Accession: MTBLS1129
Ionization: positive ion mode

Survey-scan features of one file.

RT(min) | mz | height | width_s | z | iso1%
1.90 | 267.029 | 1.2e4 | 3 | - | -
1.90 | 102.046 | 1.0e4 | 3 | - | -
1.90 | 188.068 | 8.0e3 | 2 | - | -
1.90 | 204.036 | 7.8e3 | 2 | 1 | 11
1.90 | 302.000 | 7.5e3 | 3 | - | -
1.90 | 93.070 | 5.7e3 | 3 | 1 | 12
1.90 | 245.061 | 5.1e3 | 3 | - | -
1.90 | 272.021 | 4.4e3 | 3 | - | -
1.90 | 572.135 | 4.2e3 | 2 | - | -
1.90 | 352.002 | 4.2e3 | 3 | - | -
1.90 | 391.092 | 3.4e3 | 2 | - | -
1.90 | 692.043 | 3.2e3 | 2 | - | -
1.90 | 487.039 | 2.9e3 | 3 | - | -
1.90 | 117.057 | 2.8e3 | 3 | - | -
1.90 | 377.051 | 2.7e3 | 3 | 1 | 22
1.90 | 346.526 | 2.6e3 | 3 | - | -
1.90 | 468.067 | 2.6e3 | 4 | - | -
1.90 | 393.028 | 2.4e3 | 3 | - | -
1.90 | 310.174 | 2.3e3 | 6 | - | -
1.91 | 654.096 | 1.1e4 | 2 | 1 | 20
1.91 | 91.054 | 9.2e3 | 3 | 1 | 9
1.91 | 131.048 | 8.2e3 | 1 | - | -
1.91 | 119.072 | 7.7e3 | 3 | - | -
1.91 | 234.059 | 6.0e3 | 3 | 1 | 21
1.91 | 453.066 | 5.1e3 | 2 | 1 | 21
1.91 | 77.038 | 4.6e3 | 3 | - | -
1.91 | 247.128 | 4.3e3 | 1 | - | -
1.91 | 210.050 | 3.5e3 | 3 | - | -
1.91 | 246.206 | 3.0e3 | 3 | - | -
1.91 | 233.552 | 2.7e3 | 3 | - | -
1.91 | 339.065 | 5.8e3 | 3 | 2 | 24
1.91 | 358.037 | 2.7e3 | 3 | - | -
1.91 | 677.123 | 2.6e3 | 2 | - | -
1.92 | 550.115 | 3.7e3 | 2 | 1 | 19
1.92 | 510.560 | 3.0e3 | 2 | 2 | 46
1.92 | 330.056 | 2.5e3 | 6 | - | -
1.92 | 499.580 | 2.4e3 | 3 | - | -
1.92 | 491.585 | 6.2e3 | 2 | 2 | 38
1.92 | 439.596 | 4.9e3 | 2 | - | -
1.92 | 544.824 | 2.8e3 | 2 | - | -
1.92 | 992.298 | 2.3e3 | 4 | 2 | 83
1.93 | 589.141 | 4.6e3 | 2 | - | -
1.93 | 363.554 | 4.1e3 | 2 | 3 | 59
1.93 | 314.049 | 2.4e3 | 3 | - | -
1.93 | 306.051 | 6.8e3 | 2 | - | -
1.93 | 573.143 | 6.7e3 | 2 | - | -
1.93 | 462.101 | 4.3e3 | 2 | - | -
1.93 | 315.055 | 2.8e3 | 2 | - | -
1.94 | 336.069 | 1.9e4 | 2 | - | -
1.94 | 367.147 | 1.6e4 | 3 | 1 | 17
1.94 | 440.092 | 5.2e3 | 2 | 2 | 29
1.94 | 617.206 | 3.5e3 | 2 | - | -
1.94 | 385.716 | 3.3e3 | 2 | 2 | 48
1.94 | 236.070 | 6.3e3 | 6 | - | -
1.94 | 459.064 | 3.1e3 | 2 | - | -
1.94 | 396.708 | 3.1e3 | 2 | 2 | 45
1.95 | 440.964 | 3.2e3 | 2 | 2 | 42
1.95 | 467.059 | 2.6e3 | 2 | - | -
1.95 | 587.618 | 2.5e3 | 2 | 3 | 102
1.95 | 600.605 | 2.5e3 | 3 | - | -
1.96 | 240.102 | 5.4e3 | 2 | - | -
1.96 | 441.217 | 2.7e3 | 2 | 2 | 39
1.96 | 448.090 | 2.4e3 | 3 | 2 | 49
1.96 | 258.130 | 3.4e3 | 4 | - | -
1.97 | 136.062 | 1.5e4 | 3 | - | -
1.97 | 297.135 | 6.9e3 | 2 | - | -
1.97 | 236.073 | 6.1e3 | 27 | - | -
1.97 | 342.165 | 3.1e3 | 2 | - | -
1.97 | 263.596 | 2.9e3 | 3 | - | -
1.97 | 488.234 | 1.2e4 | 2 | - | -
1.97 | 255.003 | 3.0e3 | 3 | - | -
1.97 | 347.215 | 2.7e3 | 2 | - | -
1.98 | 574.130 | 1.2e4 | 2 | 1 | 23
1.98 | 306.541 | 4.7e3 | 2 | 2 | 32
1.98 | 552.736 | 3.6e3 | 2 | 2 | 51
1.98 | 156.041 | 3.5e3 | 31 | - | -
1.98 | 346.964 | 3.2e3 | 2 | 2 | 34
1.98 | 612.085 | 2.5e3 | 3 | - | -
1.98 | 265.080 | 6.2e3 | 3 | - | -
1.98 | 305.086 | 5.4e3 | 2 | - | -
1.98 | 282.119 | 4.1e3 | 2 | - | -
1.98 | 590.125 | 3.1e3 | 3 | 1 | 22
1.99 | 452.092 | 3.5e3 | 2 | 2 | 37
1.99 | 256.177 | 3.2e3 | 2 | - | -
1.99 | 443.723 | 2.6e3 | 2 | 2 | 52
1.99 | 534.213 | 2.4e3 | 3 | - | -
1.99 | 509.220 | 4.5e3 | 2 | 2 | 48
1.99 | 487.237 | 2.4e3 | 2 | - | -
2.00 | 255.000 | 2.7e3 | 7 | - | -
2.01 | 217.104 | 9.8e3 | 5 | - | -
2.01 | 364.874 | 5.9e3 | 2 | 3 | 44
2.01 | 236.992 | 3.1e3 | 8 | - | -
2.01 | 238.153 | 2.6e3 | 4 | - | -
2.02 | 194.156 | 9.0e3 | 3 | - | -
2.02 | 77.039 | 7.7e3 | 1 | - | -
2.02 | 318.878 | 7.7e3 | 1 | - | -
2.02 | 350.836 | 6.8e3 | 2 | - | -
2.02 | 231.908 | 6.4e3 | 46 | - | -
2.02 | 601.098 | 6.0e3 | 2 | - | -
2.02 | 404.937 | 5.9e3 | 2 | - | -
2.02 | 368.846 | 5.6e3 | 2 | - | -
2.02 | 280.096 | 5.5e3 | 2 | - | -
2.02 | 100.113 | 5.5e3 | 1 | - | -
2.02 | 337.203 | 4.1e3 | 1 | - | -
2.02 | 428.003 | 3.9e3 | 3 | - | -
2.02 | 250.941 | 2.7e3 | 2 | - | -
2.02 | 185.022 | 1.4e4 | 84 | - | -
2.02 | 257.979 | 1.1e4 | 2 | - | -
2.02 | 274.965 | 4.5e3 | 39 | - | -
2.02 | 316.052 | 3.3e3 | 17 | - | -
2.03 | 216.089 | 2.3e3 | 10 | - | -
2.04 | 326.144 | 3.2e3 | 2 | - | -
2.04 | 348.105 | 2.5e3 | 2 | - | -
2.04 | 145.001 | 3.9e3 | 17 | - | -
2.05 | 308.953 | 2.6e3 | 8 | - | -
2.05 | 195.961 | 3.1e3 | 20 | - | -
2.05 | 204.045 | 2.9e3 | 54 | - | -
2.05 | 263.928 | 2.7e3 | 48 | - | -
2.05 | 275.987 | 2.5e3 | 3 | - | -
2.06 | 257.975 | 1.1e4 | 2 | - | -
2.06 | 239.966 | 6.2e3 | 2 | - | -
2.06 | 472.238 | 6.0e3 | 3 | 1 | 22
2.06 | 137.046 | 3.1e3 | 2 | - | -
2.06 | 247.128 | 2.3e3 | 1 | - | -
2.06 | 241.995 | 2.8e3 | 7 | - | -
2.07 | 495.262 | 2.7e3 | 2 | - | -
2.07 | 276.181 | 2.5e3 | 2 | - | -
2.08 | 344.874 | 2.5e3 | 11 | - | -
2.08 | 271.920 | 3.3e3 | 2 | - | -
2.08 | 182.985 | 2.8e3 | 50 | - | -
2.08 | 241.999 | 2.7e3 | 4 | - | -
2.09 | 257.979 | 1.1e4 | 27 | - | -
2.09 | 282.907 | 3.0e3 | 5 | - | -
2.09 | 165.046 | 4.2e3 | 36 | - | -
2.10 | 417.712 | 2.8e3 | 2 | - | -
2.10 | 173.929 | 2.6e3 | 32 | - | -
2.10 | 230.889 | 2.5e3 | 14 | - | -
2.10 | 239.969 | 6.3e3 | 7 | - | -
2.11 | 320.856 | 2.4e3 | 2 | 3 | 72
2.11 | 383.025 | 2.3e3 | 2 | - | -
2.11 | 195.122 | 6.8e3 | 2 | - | -
2.11 | 233.077 | 4.9e3 | 2 | - | -
2.11 | 201.130 | 2.5e3 | 2 | - | -
2.13 | 424.217 | 3.4e3 | 2 | 2 | 66
2.13 | 220.023 | 6.7e3 | 30 | - | -
2.13 | 282.903 | 2.9e3 | 3 | - | -
2.13 | 218.977 | 2.5e3 | 3 | - | -
2.14 | 118.123 | 6.6e3 | 23 | - | -
2.15 | 252.071 | 8.5e3 | 2 | - | -
2.16 | 247.128 | 7.2e3 | 3 | - | -
2.17 | 635.799 | 3.6e3 | 3 | 2 | 79
2.17 | 275.984 | 2.4e3 | 4 | - | -
2.17 | 431.534 | 1.2e4 | 3 | 3 | 70
2.18 | 139.018 | 1.3e4 | 145 | - | -
2.18 | 301.132 | 3.9e3 | 2 | - | -
2.18 | 302.126 | 2.7e3 | 2 | - | -
2.19 | 239.966 | 6.9e3 | 5 | 1 | 21
2.19 | 406.232 | 2.6e3 | 2 | 3 | 67
2.19 | 368.203 | 2.6e3 | 3 | 2 | 48
2.20 | 207.111 | 1.4e4 | 2 | 1 | 12
2.20 | 368.210 | 2.6e3 | 3 | - | -
2.20 | 241.999 | 3.0e3 | 3 | - | -
2.21 | 271.916 | 3.8e3 | 5 | - | -
2.21 | 202.013 | 6.8e3 | 116 | - | -
2.22 | 337.129 | 7.2e3 | 2 | 1 | 16
2.22 | 449.245 | 3.5e3 | 3 | 3 | 60
2.23 | 239.969 | 7.8e3 | 3 | - | -
2.23 | 218.974 | 2.8e3 | 18 | - | -
2.23 | 230.893 | 2.6e3 | 2 | - | -
2.24 | 271.920 | 3.7e3 | 7 | - | -
2.24 | 365.215 | 2.9e3 | 3 | - | -
2.24 | 139.987 | 3.6e3 | 112 | - | -
2.24 | 485.357 | 3.1e3 | 2 | 1 | 35
2.24 | 230.889 | 2.7e3 | 8 | - | -
2.24 | 241.995 | 2.6e3 | 2 | - | -
2.25 | 420.258 | 3.5e3 | 2 | - | -
2.26 | 391.228 | 5.1e3 | 2 | 3 | 61
2.26 | 165.049 | 3.9e3 | 3 | - | -
2.27 | 296.138 | 2.9e3 | 2 | - | -
2.28 | 139.986 | 3.5e3 | 3 | - | -
2.28 | 331.143 | 3.3e3 | 2 | 1 | 24
2.28 | 181.073 | 3.9e3 | 1 | - | -
2.28 | 282.907 | 3.4e3 | 2 | - | -
2.28 | 241.999 | 2.6e3 | 2 | - | -
2.28 | 255.006 | 2.3e3 | 2 | - | -
2.29 | 236.992 | 3.3e3 | 5 | - | -
2.29 | 165.046 | 4.5e3 | 72 | 2 | 19
2.29 | 177.953 | 3.3e3 | 115 | - | -
2.29 | 529.287 | 2.4e3 | 2 | 3 | 64
2.29 | 275.984 | 2.4e3 | 3 | - | -
2.30 | 239.149 | 8.8e3 | 2 | - | -
2.30 | 462.265 | 2.5e3 | 2 | 3 | 79
2.30 | 360.019 | 1.4e4 | 3 | 1 | 14
2.30 | 320.077 | 1.2e4 | 3 | 1 | 13
2.31 | 320.081 | 9.7e3 | 3 | - | -
2.31 | 353.218 | 3.6e3 | 4 | - | -
2.31 | 129.979 | 2.8e3 | 3 | - | -
2.31 | 256.954 | 2.4e3 | 8 | - | -
2.31 | 371.120 | 2.3e3 | 2 | - | -
2.31 | 239.966 | 8.5e3 | 5 | - | -
